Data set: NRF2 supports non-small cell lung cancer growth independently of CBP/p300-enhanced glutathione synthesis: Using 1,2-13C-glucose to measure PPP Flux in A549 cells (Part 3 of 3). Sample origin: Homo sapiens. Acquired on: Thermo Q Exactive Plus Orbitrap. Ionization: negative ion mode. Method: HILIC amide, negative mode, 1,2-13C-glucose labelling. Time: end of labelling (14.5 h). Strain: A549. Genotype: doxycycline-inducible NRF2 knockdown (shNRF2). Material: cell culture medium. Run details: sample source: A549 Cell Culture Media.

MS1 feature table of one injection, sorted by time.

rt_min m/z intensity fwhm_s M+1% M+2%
0.96 329.270 4.5e5 3 28 -
0.96 357.014 4.0e5 5 - -
0.96 539.504 4.0e5 2 - -
0.96 431.033 3.8e5 2 30 36
0.96 279.233 3.8e5 3 - -
0.96 167.019 3.3e5 3 - -
0.96 345.032 3.0e5 3 - -
0.96 390.077 2.7e5 2 - -
0.96 225.149 2.7e5 2 - -
0.96 369.301 2.6e5 4 - -
0.96 389.291 2.4e5 3 - -
0.96 375.024 2.1e5 3 - -
0.96 326.270 1.8e5 3 - -
0.96 366.271 1.8e5 5 - -
0.96 399.323 1.8e5 3 - -
0.96 583.048 1.7e5 3 - -
0.96 482.783 1.7e5 4 - -
0.96 449.044 1.5e5 3 - -
0.96 285.011 1.4e5 3 - -
0.96 359.011 1.4e5 2 - -
0.96 538.411 1.3e5 2 - -
0.96 327.233 1.1e5 3 - -
0.96 219.102 1.3e6 3 - -
0.96 225.007 1.1e6 3 - -
0.96 300.025 8.3e5 3 - -
0.96 359.047 6.8e5 3 20 -
0.96 253.217 4.7e5 4 - -
0.96 417.251 4.4e5 3 - -
0.96 63.808 3.6e5 3 - -
0.96 193.090 3.5e5 3 - -
0.96 267.233 3.4e5 3 - -
0.96 392.846 2.9e5 7 - -
0.96 315.254 2.7e5 4 - -
0.96 93.035 2.5e5 2 - -
0.96 259.813 2.3e5 3 - -
0.96 582.050 2.1e5 4 - -
0.96 579.068 1.9e5 2 - -
0.96 358.993 1.8e5 8 - -
0.96 173.117 1.8e5 5 - -
0.96 353.210 1.8e5 3 - -
